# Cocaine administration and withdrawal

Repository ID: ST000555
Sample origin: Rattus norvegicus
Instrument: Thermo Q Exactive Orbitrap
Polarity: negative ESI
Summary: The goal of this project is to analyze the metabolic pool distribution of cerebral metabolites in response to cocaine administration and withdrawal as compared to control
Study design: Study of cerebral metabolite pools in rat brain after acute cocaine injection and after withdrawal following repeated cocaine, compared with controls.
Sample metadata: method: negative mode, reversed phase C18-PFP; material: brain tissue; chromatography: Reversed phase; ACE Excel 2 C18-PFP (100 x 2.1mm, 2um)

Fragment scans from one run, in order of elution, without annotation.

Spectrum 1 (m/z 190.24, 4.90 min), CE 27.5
peaks = {190.17: 100, 189.50: 13}

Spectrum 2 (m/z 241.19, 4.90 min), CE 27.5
peaks = {128.92: 100, 223.08: 80, 111.04: 9, 197.08: 5, 221.10: 5, 195.16: 5, 224.14: 4, 83.04: 3, 84.97: 2}

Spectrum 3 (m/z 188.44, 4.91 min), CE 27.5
peaks = {188.34: 100, 169.21: 4, 171.14: 1, 168.08: 1, 125.14: 1, 145.17: 1, 131.10: 1, 144.00: 1, 163.00: 1}

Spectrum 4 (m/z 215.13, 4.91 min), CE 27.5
peaks = {197.12: 100, 169.09: 34, 198.12: 7, 179.10: 7, 195.20: 4, 171.14: 4, 170.14: 3}

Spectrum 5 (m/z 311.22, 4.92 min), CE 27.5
peaks = {293.21: 100, 294.17: 10, 171.04: 7, 211.07: 4, 139.04: 4, 193.12: 3}

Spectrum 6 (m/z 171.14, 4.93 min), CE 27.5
peaks = {171.06: 100, 127.05: 1, 152.94: 1}

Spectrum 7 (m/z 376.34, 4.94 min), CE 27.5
peaks = {358.32: 100, 343.14: 51, 301.16: 29, 359.26: 25, 357.50: 23, 314.25: 17, 360.27: 10, 345.25: 10, 331.23: 10, 344.15: 9, 234.31: 8, 258.50: 6, 298.41: 6, 315.22: 6, 303.08: 6, 313.60: 6, 257.17: 5, 311.15: 5, 233.69: 5, 303.97: 4, 333.24: 4, 332.38: 4}

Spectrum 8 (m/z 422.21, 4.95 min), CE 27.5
peaks = {316.09: 100, 123.99: 48, 255.98: 28, 203.05: 22, 232.05: 18, 317.23: 11, 150.92: 6, 314.30: 6, 406.26: 5, 257.07: 4, 231.25: 4, 229.01: 4, 392.28: 4, 404.21: 3, 407.21: 3, 390.13: 3, 269.14: 2, 377.48: 2, 394.24: 2}

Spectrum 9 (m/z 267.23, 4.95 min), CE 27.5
peaks = {179.11: 100, 249.16: 66, 223.18: 60, 181.13: 29, 156.98: 26, 180.12: 14, 195.13: 13, 169.15: 11, 222.18: 11, 250.16: 10, 224.22: 10, 85.06: 9, 205.13: 7, 167.07: 6, 248.10: 5, 209.17: 5, 204.12: 5, 267.18: 4, 197.21: 4, 208.45: 4, 219.45: 4, 182.16: 4}

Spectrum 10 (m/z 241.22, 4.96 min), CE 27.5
peaks = {127.02: 100, 184.12: 33, 223.10: 32, 112.97: 23, 197.12: 10, 224.07: 9, 225.03: 6, 128.11: 6, 185.05: 6, 196.39: 6, 195.18: 5, 129.04: 4, 143.09: 3, 167.03: 3, 177.13: 3, 241.24: 3, 110.92: 3, 198.24: 2, 124.88: 2}

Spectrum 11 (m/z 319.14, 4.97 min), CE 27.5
peaks = {301.16: 100, 275.28: 14, 302.21: 12, 257.30: 8, 120.06: 3, 283.14: 3, 274.19: 2, 169.09: 2, 231.31: 2}

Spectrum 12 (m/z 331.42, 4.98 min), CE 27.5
peaks = {313.25: 100, 314.27: 25, 331.29: 6, 287.14: 2}

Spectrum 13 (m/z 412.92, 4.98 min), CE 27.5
peaks = {368.97: 100}

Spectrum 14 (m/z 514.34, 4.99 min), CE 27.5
peaks = {514.29: 100, 496.20: 11, 353.27: 8, 497.31: 4, 354.34: 3, 371.34: 2, 430.33: 2, 432.35: 2, 412.29: 2, 450.36: 2, 370.43: 2, 351.31: 1, 433.44: 1, 469.00: 1, 335.28: 1, 369.29: 1, 451.34: 1, 414.34: 1, 410.39: 1, 394.48: 1, 470.20: 1, 512.29: 1}

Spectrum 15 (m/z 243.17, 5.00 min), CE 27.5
peaks = {197.14: 100, 225.17: 21, 223.10: 17, 207.15: 15, 127.08: 14, 224.18: 10, 98.95: 9, 198.14: 7, 243.22: 7, 97.01: 6, 143.07: 2}

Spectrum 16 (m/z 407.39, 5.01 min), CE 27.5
peaks = {345.31: 100, 343.28: 73, 346.29: 21, 353.22: 16, 344.34: 16, 327.33: 12, 289.30: 11, 371.25: 11, 389.27: 7, 325.25: 6, 251.27: 6, 362.92: 4, 354.26: 4, 328.33: 3, 372.38: 3, 341.38: 3, 290.31: 3, 333.36: 2}

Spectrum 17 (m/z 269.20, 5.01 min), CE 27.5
peaks = {251.19: 100, 169.04: 48, 197.08: 8, 171.19: 7, 223.10: 5, 252.32: 5}

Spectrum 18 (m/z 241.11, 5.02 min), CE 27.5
peaks = {223.18: 100, 157.13: 25, 197.19: 15, 82.99: 12, 224.14: 7, 139.16: 4, 141.12: 2}

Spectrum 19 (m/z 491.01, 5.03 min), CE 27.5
peaks = {473.31: 100, 429.32: 92, 472.19: 17, 446.38: 13, 491.28: 13, 447.33: 12, 314.25: 7, 433.04: 5, 297.39: 5, 346.17: 5, 399.24: 5, 458.23: 4, 209.12: 4, 416.51: 4, 459.16: 4, 435.29: 4, 407.55: 4, 388.46: 3, 428.13: 3, 378.14: 3, 430.29: 3, 319.18: 3}

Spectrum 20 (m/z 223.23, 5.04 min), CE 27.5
peaks = {141.08: 100, 96.03: 18, 123.95: 12, 205.20: 7, 195.05: 7, 223.07: 3, 97.98: 3}

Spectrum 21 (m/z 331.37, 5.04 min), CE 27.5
peaks = {313.21: 100, 314.29: 25, 331.21: 5}

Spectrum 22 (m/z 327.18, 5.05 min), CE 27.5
peaks = {295.17: 100, 265.18: 31, 296.20: 22, 309.05: 21, 297.26: 9, 251.24: 9, 310.25: 5, 197.22: 4, 283.30: 3, 298.08: 3, 164.93: 3, 269.28: 2, 294.02: 2}

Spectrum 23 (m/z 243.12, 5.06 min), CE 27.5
peaks = {197.09: 100, 141.06: 15, 225.27: 13, 223.16: 9, 207.20: 7, 199.23: 3, 84.98: 3, 198.17: 2}

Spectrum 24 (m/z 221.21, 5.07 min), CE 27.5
peaks = {177.09: 100, 203.11: 8, 123.13: 7}

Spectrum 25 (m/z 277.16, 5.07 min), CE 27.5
peaks = {233.14: 100, 205.12: 42}

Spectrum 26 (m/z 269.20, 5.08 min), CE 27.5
peaks = {251.24: 100, 140.96: 36, 225.19: 29, 157.06: 25, 139.06: 9, 155.17: 8, 252.22: 8, 127.12: 7, 223.16: 6, 226.21: 5, 153.15: 4, 233.27: 3, 269.35: 2, 156.41: 2, 123.12: 2}

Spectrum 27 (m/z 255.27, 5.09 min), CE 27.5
peaks = {141.08: 100, 237.14: 28, 113.00: 16, 211.15: 10, 142.09: 7, 238.27: 6, 255.10: 5, 210.26: 5, 97.03: 5, 209.24: 3, 121.05: 2}

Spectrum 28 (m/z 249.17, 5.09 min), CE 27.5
peaks = {205.14: 100, 206.12: 8}

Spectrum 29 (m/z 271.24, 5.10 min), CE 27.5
peaks = {253.21: 100, 225.20: 90, 226.24: 29, 252.44: 20, 254.29: 20, 143.00: 10, 144.07: 8, 155.10: 6, 211.24: 6, 251.42: 5, 269.24: 5, 83.02: 5, 127.09: 5, 224.25: 4, 126.27: 3, 223.10: 3, 227.43: 3, 271.25: 3, 183.06: 2}

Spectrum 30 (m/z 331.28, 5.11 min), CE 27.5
peaks = {313.31: 100, 314.25: 24, 331.27: 5}

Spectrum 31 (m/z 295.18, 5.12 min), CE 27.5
peaks = {277.14: 100, 185.14: 57, 278.21: 13, 207.10: 11, 183.04: 9, 251.21: 9, 235.20: 6, 209.09: 5, 188.95: 5, 186.12: 5, 292.17: 4, 236.07: 3, 265.21: 3, 250.24: 2, 197.18: 2, 237.19: 2, 195.00: 2, 223.13: 2}

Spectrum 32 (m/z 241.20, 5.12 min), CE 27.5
peaks = {141.01: 100}

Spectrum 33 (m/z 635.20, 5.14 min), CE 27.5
peaks = {407.26: 100, 481.31: 22, 543.14: 10, 408.34: 9, 463.30: 8, 245.08: 7, 307.03: 6}

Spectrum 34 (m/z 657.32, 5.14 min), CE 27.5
peaks = {481.25: 100, 329.02: 53, 565.20: 47, 244.97: 36, 482.40: 19, 253.24: 12, 566.22: 10, 403.13: 6, 381.18: 2, 329.96: 2, 421.18: 2}

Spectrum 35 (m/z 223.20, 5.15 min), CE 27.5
peaks = {205.17: 100, 223.12: 41, 178.14: 4, 203.14: 4, 179.18: 3}

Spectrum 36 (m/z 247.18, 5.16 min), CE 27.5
peaks = {203.11: 100, 149.04: 9, 229.18: 3}

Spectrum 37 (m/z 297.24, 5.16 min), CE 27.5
peaks = {279.17: 100, 197.08: 49, 280.27: 15, 251.22: 14, 169.02: 12, 179.13: 9, 237.30: 7, 198.11: 5, 183.14: 5, 277.26: 4, 252.22: 4, 185.13: 4, 295.05: 3, 223.10: 3, 253.22: 3, 113.07: 3}

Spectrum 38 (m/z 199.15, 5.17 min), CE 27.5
peaks = {199.12: 100}

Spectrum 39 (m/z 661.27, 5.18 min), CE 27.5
peaks = {433.29: 100, 507.34: 22, 434.35: 15, 569.36: 13, 489.37: 8, 245.07: 6, 307.01: 6, 508.24: 5, 279.20: 3, 570.32: 3}

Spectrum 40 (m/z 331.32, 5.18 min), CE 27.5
peaks = {313.30: 100, 314.25: 20, 279.24: 5, 331.23: 5}

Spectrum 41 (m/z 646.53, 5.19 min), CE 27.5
peaks = {390.42: 100, 616.64: 88, 365.40: 59, 617.64: 39, 364.38: 35, 614.62: 34, 391.33: 29, 627.55: 23, 628.63: 20, 406.36: 20, 263.21: 19, 615.83: 18, 598.66: 15, 347.34: 13, 366.47: 12, 629.61: 8, 237.14: 6, 392.52: 5, 599.68: 5, 367.41: 4, 407.36: 4, 570.37: 4}

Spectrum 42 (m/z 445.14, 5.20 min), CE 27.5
peaks = {388.30: 100, 221.14: 20, 313.34: 7, 415.31: 3}

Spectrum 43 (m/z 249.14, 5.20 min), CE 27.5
peaks = {205.21: 100, 231.13: 16, 151.07: 6, 204.25: 3, 229.01: 3}

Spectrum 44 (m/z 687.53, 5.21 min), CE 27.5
peaks = {365.32: 100, 626.58: 92, 393.23: 62, 644.45: 60, 510.20: 42, 669.43: 42, 643.48: 35, 642.35: 35, 366.40: 28, 311.43: 26, 645.60: 22, 594.23: 20, 655.00: 20, 394.21: 19, 627.76: 19, 282.32: 18, 529.49: 16, 667.62: 16, 668.73: 13, 339.30: 12, 246.45: 12, 245.09: 11}

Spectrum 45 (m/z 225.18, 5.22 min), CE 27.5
peaks = {225.12: 100, 207.14: 7}

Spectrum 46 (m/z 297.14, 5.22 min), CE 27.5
peaks = {182.88: 100, 253.26: 30, 297.13: 13, 183.99: 13, 139.05: 7, 198.06: 7, 154.99: 6, 233.19: 6, 254.27: 4, 226.08: 4, 196.93: 3, 225.07: 3, 279.19: 3, 170.06: 3, 212.01: 3, 240.14: 2}

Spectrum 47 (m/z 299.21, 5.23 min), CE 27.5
peaks = {281.25: 100, 254.19: 91, 253.20: 64, 183.95: 36, 184.96: 27, 182.94: 27, 282.19: 18, 140.10: 15, 156.08: 13, 255.32: 13, 139.10: 12, 297.54: 11, 280.43: 10, 155.02: 10, 169.11: 9, 299.28: 8, 185.97: 7, 167.17: 6, 234.15: 5, 283.04: 5, 198.06: 4, 226.12: 4}

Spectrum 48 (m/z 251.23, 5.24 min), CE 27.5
peaks = {206.10: 100, 232.12: 11, 207.14: 7, 248.24: 4, 152.20: 3}

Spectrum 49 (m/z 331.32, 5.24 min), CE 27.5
peaks = {313.32: 100, 314.29: 24, 331.33: 6}

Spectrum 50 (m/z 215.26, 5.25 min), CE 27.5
peaks = {215.16: 100, 196.05: 11}

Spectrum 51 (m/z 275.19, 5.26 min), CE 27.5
peaks = {231.18: 100, 177.13: 12, 257.24: 6}

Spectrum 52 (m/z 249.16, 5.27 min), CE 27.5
peaks = {205.15: 100, 231.10: 7, 151.16: 5}

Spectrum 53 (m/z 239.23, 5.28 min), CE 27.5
peaks = {239.19: 100, 221.22: 13, 222.31: 1, 96.99: 1, 223.08: 1, 195.09: 1}

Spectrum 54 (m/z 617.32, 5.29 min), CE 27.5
peaks = {437.22: 100, 301.24: 96, 315.00: 72, 241.09: 33, 257.29: 26, 302.31: 20, 438.30: 16, 316.10: 6, 222.97: 5, 258.25: 4, 333.03: 3, 242.07: 3, 455.32: 3}

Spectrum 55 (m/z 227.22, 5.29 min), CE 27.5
peaks = {227.18: 100, 209.20: 4, 125.04: 1, 153.04: 1}

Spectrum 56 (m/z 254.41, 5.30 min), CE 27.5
peaks = {254.47: 100, 233.17: 33, 238.02: 28, 234.39: 22, 252.91: 20, 235.29: 17, 239.13: 15, 211.24: 3, 182.92: 3, 197.20: 2, 209.25: 2}

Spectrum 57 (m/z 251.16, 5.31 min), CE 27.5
peaks = {233.21: 100, 234.30: 7, 231.15: 5, 251.31: 4}

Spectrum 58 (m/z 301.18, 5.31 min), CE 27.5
peaks = {257.20: 100, 203.18: 5, 283.28: 3}

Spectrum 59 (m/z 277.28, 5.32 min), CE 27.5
peaks = {233.18: 100, 259.15: 37, 234.19: 11, 179.17: 6, 260.14: 4}

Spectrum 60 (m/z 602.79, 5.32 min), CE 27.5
peaks = {301.15: 100, 277.22: 88, 257.23: 36, 302.19: 23, 278.26: 10, 258.26: 5, 325.23: 4, 433.41: 3, 203.18: 3, 501.49: 3, 545.42: 3, 233.31: 2, 527.58: 2, 557.39: 2, 279.27: 2, 303.19: 2}

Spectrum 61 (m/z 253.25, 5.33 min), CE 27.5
peaks = {253.20: 100, 235.25: 13, 236.29: 2}

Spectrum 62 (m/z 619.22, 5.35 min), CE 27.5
peaks = {303.25: 100, 439.16: 74, 315.07: 49, 241.01: 29, 304.31: 17, 440.17: 12, 259.23: 12, 316.14: 5, 222.94: 5, 333.13: 3, 260.23: 2, 241.99: 2}

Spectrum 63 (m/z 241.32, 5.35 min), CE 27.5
peaks = {241.22: 100, 223.26: 9}
